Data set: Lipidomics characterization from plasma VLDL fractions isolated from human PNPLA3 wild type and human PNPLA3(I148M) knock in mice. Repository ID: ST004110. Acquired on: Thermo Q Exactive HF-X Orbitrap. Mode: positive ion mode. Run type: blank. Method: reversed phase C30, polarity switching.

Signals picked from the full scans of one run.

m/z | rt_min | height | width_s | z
233.9148 | 0.14 | 3.2e5 | 37 | -
243.0305 | 0.26 | 2.1e5 | 58 | -
441.9997 | 0.27 | 3.1e5 | 58 | 1
420.3321 | 1.00 | 1.8e5 | 21 | -
202.1802 | 1.00 | 1.6e5 | 4 | -
256.1754 | 1.02 | 3.9e5 | 23 | -
261.1306 | 1.05 | 2.2e5 | 17 | -
341.2661 | 1.05 | 1.4e5 | 11 | -
201.0734 | 1.05 | 1.3e5 | 14 | -
226.1648 | 1.06 | 2.3e5 | 9 | -
240.1446 | 1.06 | 1.7e5 | 13 | -
231.1196 | 1.08 | 2.1e5 | 9 | -
201.1099 | 1.08 | 1.5e5 | 8 | -
213.1094 | 1.08 | 1.4e5 | 15 | -
242.1751 | 1.08 | 1.3e5 | 13 | -
245.1359 | 1.08 | 1.2e5 | 7 | -
210.1699 | 1.09 | 2.0e5 | 11 | -
224.1495 | 1.09 | 1.5e5 | 12 | -
216.1594 | 1.12 | 1.8e5 | 11 | -
212.1644 | 1.12 | 1.8e5 | 12 | -
277.1284 | 1.14 | 3.5e5 | 12 | -
257.1358 | 1.14 | 2.9e5 | 11 | -
331.2082 | 1.14 | 2.8e5 | 9 | -
326.2535 | 1.14 | 2.6e5 | 7 | -
322.1860 | 1.14 | 2.5e5 | 12 | -
245.1860 | 1.14 | 1.3e5 | 11 | -
229.1410 | 1.15 | 4.2e5 | 10 | -
309.2270 | 1.15 | 3.7e5 | 11 | -
384.2957 | 1.15 | 3.2e5 | 10 | -
230.1752 | 1.15 | 2.8e5 | 12 | -
294.1547 | 1.15 | 2.7e5 | 13 | -
310.2220 | 1.15 | 1.5e5 | 8 | -
280.1757 | 1.15 | 1.3e5 | 17 | -
266.1727 | 1.15 | 1.3e5 | 9 | -
235.1646 | 1.17 | 2.0e5 | 10 | -
286.2376 | 1.17 | 1.6e5 | 10 | -
363.2851 | 1.17 | 1.3e5 | 10 | -
318.1908 | 1.18 | 1.5e5 | 11 | -
314.1809 | 1.18 | 1.3e5 | 9 | -
340.2694 | 1.20 | 1.5e5 | 8 | -
214.1802 | 1.21 | 2.8e5 | 12 | -
442.3376 | 1.21 | 2.7e5 | 11 | -
252.2169 | 1.21 | 1.5e5 | 12 | -
268.2117 | 1.21 | 1.3e5 | 12 | -
500.3794 | 1.22 | 3.0e5 | 9 | -
221.1489 | 1.22 | 1.7e5 | 12 | -
250.1777 | 1.24 | 3.4e5 | 15 | -
251.1961 | 1.25 | 1.3e5 | 12 | -
558.4217 | 1.30 | 2.4e5 | 11 | 1
208.1739 | 1.30 | 1.2e5 | 14 | -
456.3530 | 1.31 | 1.3e5 | 10 | -
327.0078 | 1.37 | 4.0e5 | 10 | -
616.4633 | 1.39 | 2.0e5 | 13 | 1
329.0054 | 1.40 | 2.4e5 | 12 | -
674.5050 | 1.40 | 1.5e5 | 13 | 1
315.1224 | 1.45 | 2.7e5 | 13 | 1
242.2841 | 1.55 | 1.3e5 | 11 | -
362.9734 | 1.57 | 1.3e5 | 8 | -
431.2176 | 1.73 | 1.5e5 | 12 | -
388.2117 | 1.78 | 3.9e5 | 12 | 1
417.4052 | 1.81 | 1.6e5 | 9 | -
267.1717 | 1.91 | 1.7e5 | 11 | -
455.4208 | 1.97 | 5.1e5 | 12 | 1
302.3051 | 2.00 | 2.8e5 | 449 | -
475.4470 | 2.06 | 2.7e5 | 8 | 1
501.4626 | 2.21 | 2.2e5 | 14 | 1
685.6241 | 2.22 | 1.3e5 | 28 | -
343.3682 | 2.31 | 1.3e5 | 16 | -
445.4363 | 2.51 | 3.6e5 | 12 | 1
341.2661 | 2.57 | 2.3e5 | 16 | -
266.2840 | 2.73 | 1.2e5 | 21 | -
284.3308 | 2.85 | 2.2e5 | 11 | -
299.0615 | 2.89 | 1.3e5 | 11 | -
482.1544 | 2.91 | 2.9e5 | 13 | -
355.0696 | 2.91 | 1.3e5 | 15 | -
508.1886 | 2.94 | 1.5e5 | 13 | 1
445.1199 | 2.95 | 2.9e5 | 13 | 1
503.4781 | 2.95 | 2.7e5 | 10 | 1
298.0817 | 2.95 | 1.2e5 | 12 | -
485.1126 | 2.97 | 4.0e5 | 13 | 1
341.1087 | 2.97 | 3.4e5 | 13 | 1
286.3101 | 2.98 | 3.2e5 | 7 | 1
242.2841 | 3.14 | 1.7e5 | 10 | -
312.3258 | 3.19 | 2.5e5 | 9 | 1
485.4677 | 3.20 | 1.3e5 | 11 | -
268.2997 | 3.35 | 3.2e5 | 10 | 1
532.3156 | 3.41 | 1.2e5 | 12 | -
488.2889 | 3.52 | 2.7e5 | 12 | 1
544.4213 | 3.55 | 1.3e5 | 9 | -
500.3947 | 3.59 | 2.4e5 | 8 | 1
456.3677 | 3.65 | 3.1e5 | 8 | 1
352.2844 | 3.65 | 1.8e5 | 10 | -
444.2624 | 3.66 | 2.1e5 | 12 | 1
412.3415 | 3.68 | 2.1e5 | 8 | -
519.1392 | 4.24 | 2.2e5 | 13 | 1
417.1241 | 4.24 | 1.4e5 | 12 | -
537.1493 | 4.26 | 3.1e5 | 13 | -
561.1294 | 4.27 | 3.5e5 | 13 | -
583.2082 | 4.29 | 2.7e5 | 12 | -
445.1199 | 4.29 | 2.6e5 | 12 | -
297.0822 | 4.30 | 1.7e5 | 12 | -
341.1087 | 4.32 | 2.1e5 | 12 | -
575.1054 | 4.33 | 3.5e5 | 13 | 1
581.1869 | 4.33 | 2.8e5 | 12 | 1
562.1296 | 4.33 | 1.4e5 | 12 | -
373.0804 | 4.33 | 1.4e5 | 12 | -
582.2082 | 4.35 | 4.4e5 | 12 | -
584.2061 | 4.35 | 1.7e5 | 13 | -
538.1497 | 4.35 | 1.4e5 | 13 | -
264.0900 | 4.35 | 1.4e5 | 12 | -
314.3414 | 4.45 | 3.0e5 | 9 | -
270.3153 | 4.73 | 1.4e5 | 7 | -
383.4439 | 5.19 | 1.7e5 | 74 | -
298.3102 | 5.46 | 1.2e5 | 142 | -
430.3639 | 5.61 | 2.6e5 | 37 | 1
431.3840 | 5.62 | 4.4e5 | 51 | -
288.9217 | 6.05 | 1.5e5 | 81 | -
699.2321 | 6.07 | 1.5e5 | 10 | -
656.2284 | 6.08 | 4.5e5 | 11 | 1
373.0804 | 6.08 | 1.5e5 | 10 | -
225.0428 | 6.08 | 1.5e5 | 10 | -
297.0823 | 6.08 | 1.3e5 | 10 | -
611.1682 | 6.08 | 1.3e5 | 9 | -
341.1086 | 6.10 | 2.4e5 | 12 | -
429.0885 | 6.10 | 2.0e5 | 12 | -
593.1579 | 6.10 | 1.7e5 | 10 | 1
556.1719 | 6.51 | 2.1e5 | 8 | 1
368.4248 | 6.53 | 2.0e5 | 32 | -
718.6160 | 6.56 | 1.3e5 | 42 | -
258.2790 | 6.56 | 1.2e5 | 84 | -
398.3625 | 6.59 | 1.5e5 | 59 | -
732.5467 | 6.63 | 4.5e5 | 56 | -
230.2478 | 6.63 | 3.8e5 | 692 | -
804.6046 | 6.63 | 2.6e5 | 61 | -
820.5993 | 6.63 | 2.1e5 | 44 | -
344.1759 | 6.63 | 1.2e5 | 15 | -
760.5781 | 6.65 | 3.9e5 | 72 | -
384.3468 | 6.65 | 3.4e5 | 120 | -
528.4376 | 6.65 | 1.4e5 | 62 | -
432.3875 | 6.66 | 1.3e5 | 34 | -
776.5730 | 6.67 | 3.3e5 | 51 | -
240.1527 | 6.69 | 1.3e5 | 79 | -
585.4768 | 6.72 | 4.1e5 | 195 | -
717.6119 | 6.72 | 3.3e5 | 99 | -
370.3314 | 6.72 | 1.3e5 | 61 | -
540.4106 | 6.72 | 1.3e5 | 58 | -
243.0192 | 6.72 | 1.2e5 | 14 | -
254.1607 | 6.73 | 1.3e5 | 44 | -
557.4452 | 6.75 | 3.3e5 | 97 | -
327.2013 | 6.75 | 1.8e5 | 72 | -
269.0644 | 6.75 | 1.6e5 | 61 | -
391.3415 | 6.75 | 1.4e5 | 25 | -
258.1560 | 6.75 | 1.3e5 | 36 | -
513.4192 | 6.76 | 2.9e5 | 91 | -
298.3102 | 6.76 | 1.3e5 | 43 | -
747.5659 | 6.78 | 3.4e5 | 73 | -
777.5764 | 6.79 | 1.4e5 | 51 | -
210.1794 | 6.79 | 1.3e5 | 39 | -
453.3978 | 6.81 | 2.3e5 | 96 | -
733.5502 | 6.81 | 2.1e5 | 61 | -
805.6078 | 6.81 | 1.4e5 | 59 | -
834.6150 | 6.84 | 3.0e5 | 51 | 1
209.1647 | 6.84 | 1.2e5 | 15 | -
409.3713 | 6.87 | 1.7e5 | 114 | -
364.3051 | 6.87 | 1.5e5 | 72 | -
329.0048 | 6.87 | 1.3e5 | 21 | -
673.5291 | 6.88 | 3.5e5 | 76 | -
660.5163 | 6.88 | 1.6e5 | 49 | -
452.3577 | 6.90 | 1.9e5 | 55 | -
484.4113 | 6.90 | 1.6e5 | 31 | -
475.3933 | 6.90 | 1.4e5 | 67 | -
226.9512 | 6.90 | 1.3e5 | 11 | -
425.3663 | 6.91 | 2.2e5 | 62 | -
339.3731 | 6.91 | 1.4e5 | 68 | -
436.3416 | 6.92 | 3.0e5 | 68 | -
341.1087 | 6.92 | 2.7e5 | 7 | -
420.3319 | 6.92 | 1.9e5 | 118 | -
407.3350 | 6.92 | 1.8e5 | 268 | -
503.1074 | 6.92 | 1.5e5 | 4 | -
566.1760 | 6.92 | 1.3e5 | 5 | -
429.2401 | 6.92 | 1.2e5 | 18 | -
308.2791 | 6.92 | 1.2e5 | 17 | -
848.6307 | 6.94 | 1.5e5 | 65 | -
716.5169 | 6.94 | 1.3e5 | 26 | -
878.6412 | 6.95 | 1.5e5 | 53 | -
266.2225 | 6.95 | 1.2e5 | 16 | -
689.5242 | 6.97 | 2.7e5 | 69 | -
420.3681 | 6.97 | 2.1e5 | 102 | -
325.1981 | 6.97 | 1.5e5 | 72 | -
437.3456 | 6.97 | 1.2e5 | 35 | -
223.0636 | 6.97 | 1.2e5 | 6 | -
791.5920 | 6.98 | 2.5e5 | 47 | -
224.9001 | 6.98 | 1.8e5 | 43 | -
496.3849 | 6.98 | 1.8e5 | 58 | -
422.3838 | 6.98 | 1.6e5 | 68 | -
455.3771 | 6.98 | 1.5e5 | 53 | -
497.4241 | 7.00 | 3.2e5 | 81 | -
279.1578 | 7.00 | 1.5e5 | 228 | -
204.1341 | 7.00 | 1.3e5 | 27 | -
244.1403 | 7.00 | 1.3e5 | 135 | -
437.3608 | 7.01 | 3.1e5 | 71 | -
336.3256 | 7.01 | 2.9e5 | 171 | -
717.5556 | 7.01 | 2.6e5 | 66 | -
616.4901 | 7.01 | 1.6e5 | 64 | -
276.1066 | 7.01 | 1.4e5 | 44 | -
272.1547 | 7.03 | 1.2e5 | 29 | -
392.2874 | 7.06 | 3.9e5 | 52 | -
364.3419 | 7.06 | 3.2e5 | 108 | -
339.1774 | 7.06 | 1.4e5 | 90 | -
255.2429 | 7.06 | 1.3e5 | 13 | -
476.3064 | 7.06 | 1.3e5 | 32 | -
761.5818 | 7.07 | 2.5e5 | 59 | -
542.4264 | 7.09 | 1.6e5 | 65 | -
297.1668 | 7.09 | 1.4e5 | 23 | -
541.4506 | 7.10 | 3.7e5 | 204 | 1
785.6876 | 7.10 | 1.8e5 | 61 | -
787.6672 | 7.10 | 1.4e5 | 24 | -
408.3319 | 7.12 | 1.8e5 | 92 | -
646.6326 | 7.12 | 1.7e5 | 29 | -
415.3027 | 7.12 | 1.3e5 | 38 | -
224.1498 | 7.12 | 1.2e5 | 72 | -
703.5401 | 7.13 | 4.4e5 | 62 | 1
291.2532 | 7.13 | 1.2e5 | 75 | -
406.3289 | 7.15 | 3.6e5 | 116 | -
572.4639 | 7.15 | 1.8e5 | 49 | -
369.2974 | 7.15 | 1.8e5 | 98 | -
253.1277 | 7.15 | 1.2e5 | 20 | -
243.0192 | 7.16 | 1.4e5 | 43 | -
510.4024 | 7.16 | 1.3e5 | 15 | -
816.7205 | 7.16 | 1.2e5 | 6 | -
682.5981 | 7.18 | 1.6e5 | 100 | -
281.1219 | 7.18 | 1.4e5 | 7 | -
391.3415 | 7.18 | 1.3e5 | 4 | -
350.2981 | 7.21 | 1.6e5 | 70 | -
680.6384 | 7.22 | 3.1e5 | 76 | -
760.6967 | 7.22 | 1.8e5 | 61 | -
744.6604 | 7.22 | 1.6e5 | 29 | -
309.2277 | 7.22 | 1.6e5 | 76 | -
787.6674 | 7.22 | 1.5e5 | 12 | -
240.1527 | 7.22 | 1.4e5 | 17 | -
256.2269 | 7.22 | 1.2e5 | 53 | -
348.0579 | 7.24 | 1.4e5 | 20 | -
359.1672 | 7.24 | 1.3e5 | 93 | -
288.2175 | 7.24 | 1.3e5 | 14 | -
385.3293 | 7.25 | 1.5e5 | 37 | -
1452.8490 | 7.27 | 3.7e5 | 29 | 1
254.1608 | 7.27 | 1.3e5 | 18 | -
202.0160 | 7.27 | 1.2e5 | 17 | -
681.5948 | 7.28 | 3.4e5 | 97 | -
392.3365 | 7.28 | 1.5e5 | 32 | -
311.2557 | 7.28 | 1.3e5 | 81 | -
231.1197 | 7.28 | 1.3e5 | 8 | -
380.9467 | 7.28 | 1.3e5 | 19 | -
474.3901 | 7.29 | 3.5e5 | 128 | -
786.6854 | 7.29 | 2.2e5 | 42 | -
308.2429 | 7.29 | 1.3e5 | 12 | -
1453.1839 | 7.31 | 4.3e5 | 13 | -
761.6921 | 7.31 | 3.9e5 | 34 | 1
454.2925 | 7.31 | 3.3e5 | 97 | -
716.6302 | 7.31 | 2.6e5 | 21 | -
743.6410 | 7.31 | 2.1e5 | 94 | -
771.6721 | 7.31 | 1.9e5 | 69 | -
725.6534 | 7.31 | 1.6e5 | 57 | -
327.1775 | 7.31 | 1.3e5 | 91 | -
466.3762 | 7.31 | 1.3e5 | 10 | -
759.6731 | 7.32 | 3.6e5 | 43 | -
875.7561 | 7.32 | 3.1e5 | 37 | 1
1452.5152 | 7.32 | 3.0e5 | 29 | -
311.1825 | 7.32 | 1.7e5 | 72 | -
251.1252 | 7.32 | 1.4e5 | 62 | -
211.1691 | 7.32 | 1.4e5 | 30 | -
400.3211 | 7.32 | 1.3e5 | 31 | -
320.0356 | 7.32 | 1.3e5 | 28 | -
479.3483 | 7.34 | 1.7e5 | 100 | -
774.7086 | 7.34 | 1.4e5 | 29 | -
392.3132 | 7.34 | 1.3e5 | 15 | -
446.3418 | 7.34 | 1.2e5 | 30 | -
629.5028 | 7.36 | 4.0e5 | 69 | -
384.3257 | 7.36 | 3.8e5 | 47 | -
739.7034 | 7.36 | 2.0e5 | 41 | -
297.1218 | 7.36 | 1.7e5 | 49 | -
478.4102 | 7.36 | 1.7e5 | 121 | -
770.7172 | 7.36 | 1.5e5 | 23 | -
208.1694 | 7.36 | 1.4e5 | 157 | -
327.0079 | 7.36 | 1.3e5 | 22 | -
455.2962 | 7.36 | 1.3e5 | 21 | -
204.1594 | 7.36 | 1.3e5 | 68 | -
435.3216 | 7.36 | 1.3e5 | 11 | -
429.0886 | 7.37 | 4.9e5 | 7 | 1
791.6889 | 7.37 | 3.5e5 | 32 | -
645.6289 | 7.37 | 3.1e5 | 43 | -
275.2773 | 7.37 | 2.6e5 | 462 | -
401.0754 | 7.37 | 1.6e5 | 5 | -
429.2402 | 7.37 | 1.2e5 | 23 | -
215.1754 | 7.37 | 1.2e5 | 21 | -
773.2510 | 7.38 | 4.8e5 | 7 | 1
223.0636 | 7.38 | 4.6e5 | 6 | -
341.1085 | 7.38 | 3.9e5 | 8 | -
667.1760 | 7.38 | 3.7e5 | 5 | 1
356.0700 | 7.38 | 2.3e5 | 5 | -
307.0313 | 7.38 | 1.5e5 | 323 | -
221.1758 | 7.38 | 1.4e5 | 62 | -
855.7875 | 7.38 | 1.3e5 | 28 | -
339.3731 | 7.38 | 1.3e5 | 12 | -
338.2173 | 7.38 | 1.2e5 | 29 | -
489.1464 | 7.40 | 3.4e5 | 7 | 1
651.1447 | 7.40 | 2.8e5 | 5 | -
769.7140 | 7.40 | 2.6e5 | 36 | -
297.0824 | 7.40 | 2.0e5 | 6 | -
248.1240 | 7.40 | 1.7e5 | 74 | -
201.1596 | 7.40 | 1.6e5 | 82 | -
510.4033 | 7.40 | 1.4e5 | 6 | -
393.2974 | 7.40 | 1.4e5 | 23 | -
309.1304 | 7.40 | 1.3e5 | 50 | -
345.1882 | 7.40 | 1.3e5 | 37 | -
243.0426 | 7.41 | 1.8e5 | 53 | -
318.3001 | 7.41 | 1.7e5 | 266 | -
228.1455 | 7.41 | 1.4e5 | 9 | -
327.1775 | 7.41 | 1.3e5 | 5 | -
740.7009 | 7.43 | 1.9e5 | 66 | -
706.6404 | 7.43 | 1.4e5 | 5 | -
1454.1863 | 7.46 | 1.3e5 | 5 | -
1452.1794 | 7.47 | 1.8e5 | 25 | -
409.3118 | 7.47 | 1.6e5 | 97 | -
227.1868 | 7.47 | 1.5e5 | 17 | -
329.0048 | 7.47 | 1.3e5 | 11 | -
1089.8884 | 7.50 | 1.6e5 | 7 | -
257.1605 | 7.52 | 1.4e5 | 84 | -
231.1592 | 7.52 | 1.2e5 | 6 | -
322.1859 | 7.54 | 1.7e5 | 202 | -
720.6526 | 7.54 | 1.4e5 | 28 | -
251.1253 | 7.54 | 1.3e5 | 38 | -
774.7090 | 7.55 | 1.4e5 | 25 | -
760.6686 | 7.57 | 3.5e5 | 23 | -
254.1609 | 7.57 | 1.4e5 | 20 | -
266.2225 | 7.57 | 1.4e5 | 39 | -
385.3293 | 7.57 | 1.3e5 | 22 | -
339.1390 | 7.57 | 1.2e5 | 22 | -
224.8965 | 7.58 | 1.5e5 | 21 | -
280.1759 | 7.58 | 1.3e5 | 60 | -
701.6906 | 7.59 | 1.9e5 | 47 | -
744.6607 | 7.59 | 1.3e5 | 22 | -
364.3053 | 7.61 | 1.2e5 | 33 | -
701.5473 | 7.64 | 1.5e5 | 19 | -
279.1812 | 7.64 | 1.4e5 | 110 | -
266.1727 | 7.64 | 1.4e5 | 61 | -
580.1916 | 7.67 | 1.9e5 | 6 | -
470.4205 | 7.70 | 3.4e5 | 17 | 1
492.4030 | 7.70 | 1.8e5 | 20 | -
762.6931 | 7.70 | 1.8e5 | 20 | -
269.1606 | 7.70 | 1.5e5 | 77 | -
270.2426 | 7.71 | 2.9e5 | 34 | -
288.9218 | 7.71 | 1.6e5 | 38 | -
392.3134 | 7.71 | 1.4e5 | 261 | -
787.6678 | 7.71 | 1.4e5 | 15 | -
398.3627 | 7.71 | 1.2e5 | 30 | -
631.1915 | 7.77 | 2.2e5 | 7 | -
632.1893 | 7.77 | 1.9e5 | 5 | -
630.1908 | 7.79 | 3.1e5 | 7 | -
423.3449 | 7.80 | 3.4e5 | 147 | -
476.3066 | 7.80 | 1.3e5 | 64 | -
510.4032 | 7.80 | 1.3e5 | 21 | -
211.0966 | 7.82 | 1.2e5 | 19 | -
340.3575 | 7.83 | 1.4e5 | 51 | -
393.2974 | 7.86 | 1.3e5 | 20 | -
313.1617 | 7.86 | 1.3e5 | 16 | -
466.3770 | 7.86 | 1.2e5 | 52 | -
368.4249 | 7.93 | 1.3e5 | 39 | -
761.5819 | 7.96 | 1.3e5 | 12 | -
297.1670 | 7.96 | 1.2e5 | 52 | -
224.8938 | 7.96 | 1.2e5 | 20 | -
228.2322 | 7.96 | 1.2e5 | 18 | -
594.2074 | 8.02 | 1.8e5 | 11 | 1
441.2976 | 8.04 | 1.6e5 | 67 | -
221.1759 | 8.04 | 1.4e5 | 53 | -
308.2430 | 8.04 | 1.3e5 | 65 | -
266.1729 | 8.11 | 1.2e5 | 7 | -
348.0581 | 8.13 | 1.4e5 | 19 | -
552.1966 | 8.14 | 3.5e5 | 8 | 1
293.2697 | 8.17 | 1.2e5 | 11 | -
260.1353 | 8.18 | 1.3e5 | 16 | -
1090.3926 | 8.20 | 2.1e5 | 22 | -
1090.1418 | 8.20 | 2.1e5 | 19 | -
360.3234 | 8.21 | 4.6e5 | 63 | -
596.1378 | 8.21 | 1.8e5 | 4 | -
266.1385 | 8.21 | 1.4e5 | 31 | -
774.7081 | 8.21 | 1.3e5 | 15 | -
762.2175 | 8.21 | 1.3e5 | 12 | -
276.1066 | 8.21 | 1.2e5 | 22 | -
341.1088 | 8.23 | 2.6e5 | 17 | -
415.1273 | 8.23 | 2.1e5 | 12 | -
355.0698 | 8.23 | 1.7e5 | 13 | -
595.1371 | 8.24 | 2.6e5 | 7 | -
675.6768 | 8.24 | 1.3e5 | 14 | -
496.3849 | 8.27 | 1.5e5 | 61 | -
457.2770 | 8.27 | 1.3e5 | 34 | -
1453.1869 | 8.29 | 2.8e5 | 27 | -
400.3211 | 8.29 | 1.5e5 | 23 | -
329.0050 | 8.29 | 1.4e5 | 129 | -
1090.8934 | 8.29 | 1.3e5 | 12 | -
